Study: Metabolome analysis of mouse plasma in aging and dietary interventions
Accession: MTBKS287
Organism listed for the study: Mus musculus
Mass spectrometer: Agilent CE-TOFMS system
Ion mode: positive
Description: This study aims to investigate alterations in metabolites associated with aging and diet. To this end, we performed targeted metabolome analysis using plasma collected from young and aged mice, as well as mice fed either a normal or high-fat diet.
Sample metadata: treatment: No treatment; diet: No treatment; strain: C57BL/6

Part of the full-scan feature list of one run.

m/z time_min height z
65.995 36.85 9.1e3 -
135.002 36.87 6.7e3 -
67.238 36.87 2.8e3 -
74.136 36.87 2.7e3 -
297.238 36.87 2.6e3 1
162.995 36.88 4.0e3 -
84.962 36.88 3.4e3 -
117.010 36.88 3.0e3 -
107.072 36.89 3.8e3 -
97.171 36.90 6.9e3 -
83.149 36.90 3.4e3 -
67.356 36.90 2.5e3 -
66.841 36.91 3.5e3 -
162.990 36.92 3.3e3 -
65.883 36.95 1.0e4 -
68.023 36.96 4.0e3 -
66.898 36.96 3.5e3 -
66.024 36.97 8.4e3 -
65.920 36.98 9.6e3 -
66.380 36.98 5.9e3 -
487.358 36.99 2.9e3 -
297.245 37.01 2.8e3 -
65.724 37.04 1.4e4 -
67.025 37.06 3.2e3 -
68.076 37.06 2.4e3 -
425.219 37.08 6.9e3 -
107.068 37.09 3.9e3 -
116.986 37.10 4.6e3 -
117.010 37.10 2.7e3 -
87.080 37.12 2.5e3 -
66.230 37.16 8.2e3 -
65.827 37.19 1.2e4 -
83.149 37.20 2.8e3 -
67.025 37.24 3.2e3 -
183.215 37.27 2.7e3 -
66.568 37.28 4.6e3 -
66.206 37.29 9.6e3 -
66.916 37.29 3.3e3 -
66.540 37.32 4.9e3 -
135.002 37.35 5.7e3 -
162.990 37.35 4.6e3 -
83.149 37.37 2.9e3 -
68.067 37.37 2.6e3 -
385.298 37.37 2.5e3 -
183.211 37.37 2.5e3 -
66.282 37.40 6.9e3 -
66.181 37.41 1.3e4 -
67.308 37.44 2.6e3 -
68.071 37.44 2.5e3 -
66.160 37.46 1.2e4 -
117.010 37.49 2.6e3 -
66.427 37.51 5.4e3 -
64.985 37.51 2.6e3 -
162.995 37.55 4.1e3 -
68.018 37.55 3.8e3 -
135.002 37.56 5.5e3 -
66.775 37.56 3.6e3 -
385.291 37.56 2.7e3 -
67.332 37.56 2.6e3 -
84.077 37.56 2.5e3 -
87.080 37.57 2.5e3 -
66.686 37.58 4.0e3 -
68.022 37.59 4.0e3 -
65.911 37.60 9.7e3 -
97.171 37.60 5.3e3 -
66.624 37.62 4.5e3 -
66.601 37.65 4.6e3 -
151.089 37.65 4.2e3 -
182.037 37.65 3.1e3 -
65.602 37.66 2.2e4 -
117.010 37.66 2.9e3 -
66.028 37.67 8.4e3 -
65.771 37.68 1.3e4 -
65.677 37.69 1.6e4 -
297.245 37.69 2.8e3 -
65.701 37.70 1.4e4 -
66.502 37.70 5.1e3 -
67.181 37.72 3.0e3 -
66.521 37.74 4.9e3 -
66.159 37.76 1.3e4 -
66.024 37.78 8.4e3 -
66.380 37.79 6.0e3 -
107.069 37.80 3.5e3 -
425.213 37.81 6.2e3 -
134.996 37.81 4.7e3 -
67.171 37.87 3.3e3 -
116.986 37.88 4.9e3 -
66.549 37.89 4.8e3 -
182.033 37.89 3.2e3 -
67.295 37.89 2.8e3 -
66.757 37.90 3.7e3 -
67.379 37.90 2.5e3 -
66.620 37.91 4.3e3 -
162.990 37.92 3.8e3 -
51.106 37.92 2.6e3 -
66.954 37.94 3.2e3 -
68.024 37.95 3.9e3 -
97.211 37.97 2.6e3 -
66.324 37.99 6.6e3 -
107.072 37.99 3.9e3 -
67.162 38.01 3.4e3 -
66.441 38.02 5.8e3 -
162.995 38.02 3.6e3 -
66.286 38.07 7.1e3 -
64.018 38.09 4.4e3 -
68.018 38.09 3.8e3 -
97.210 38.11 4.2e3 -
134.997 38.12 7.6e3 -
162.990 38.12 5.4e3 -
116.996 38.15 6.8e3 -
66.898 38.15 3.4e3 -
68.997 38.16 5.8e3 -
66.700 38.17 3.9e3 -
66.159 38.18 1.3e4 -
66.601 38.21 4.4e3 -
65.921 38.22 9.7e3 -
65.996 38.25 8.5e3 -
311.254 38.27 4.6e3 -
66.690 38.28 4.1e3 -
107.072 38.29 3.5e3 -
67.011 38.29 3.0e3 -
182.038 38.30 3.1e3 -
425.213 38.31 6.4e3 -
151.090 38.31 4.5e3 -
83.149 38.34 3.1e3 -
135.002 38.35 5.4e3 -
66.028 38.36 8.4e3 -
116.996 38.36 5.6e3 -
162.995 38.36 3.9e3 -
66.385 38.37 6.0e3 -
66.898 38.37 3.4e3 -
66.822 38.38 3.4e3 -
66.917 38.39 3.4e3 -
66.733 38.40 4.1e3 -
117.010 38.41 2.8e3 -
65.555 38.46 2.4e4 -
425.219 38.46 6.8e3 -
68.997 38.46 5.3e3 -
183.215 38.46 2.5e3 -
162.995 38.50 3.3e3 -
65.958 38.51 9.0e3 -
116.986 38.55 5.3e3 -
67.026 38.55 3.0e3 -
83.149 38.55 2.7e3 -
66.262 38.56 7.3e3 -
66.446 38.56 5.4e3 -
162.990 38.56 4.4e3 -
68.016 38.56 3.8e3 -
66.700 38.57 4.0e3 -
413.323 38.60 3.6e3 -
425.219 38.64 6.2e3 -
311.254 38.64 4.5e3 -
162.991 38.65 4.6e3 -
66.465 38.66 5.1e3 -
66.643 38.67 4.4e3 -
67.441 38.67 2.5e3 -
116.996 38.68 6.2e3 -
97.171 38.69 8.4e3 -
165.058 38.69 3.6e3 -
68.075 38.70 2.6e3 -
66.024 38.71 8.4e3 -
67.026 38.71 3.3e3 -
51.105 38.74 2.7e3 -
68.019 38.76 3.9e3 -
134.997 38.78 4.2e3 -
87.081 38.78 2.6e3 -
74.136 38.79 2.6e3 -
67.313 38.79 2.5e3 -
66.028 38.84 8.4e3 -
162.995 38.84 3.2e3 -
87.077 38.84 2.7e3 -
66.540 38.85 4.8e3 -
68.997 38.86 5.3e3 -
66.005 38.87 8.2e3 -
182.033 38.87 3.4e3 -
413.324 38.87 3.3e3 -
65.775 38.90 1.3e4 -
67.021 38.90 3.1e3 -
135.002 38.91 7.1e3 -
385.291 38.94 2.7e3 -
66.160 38.95 1.2e4 -
69.000 38.95 5.1e3 -
165.013 38.95 2.7e3 -
116.986 38.96 6.2e3 -
162.990 38.96 5.1e3 -
84.962 38.96 3.2e3 -
66.028 38.98 8.3e3 -
65.701 38.99 1.6e4 -
66.601 39.00 4.5e3 -
67.351 39.01 2.4e3 -
297.245 39.05 2.5e3 -
162.995 39.06 3.5e3 -
67.021 39.06 3.4e3 -
66.978 39.08 3.1e3 -
83.149 39.08 3.0e3 -
51.106 39.09 2.6e3 -
297.238 39.10 2.6e3 -
66.540 39.11 5.1e3 -
66.403 39.12 6.1e3 -
66.568 39.15 4.5e3 -
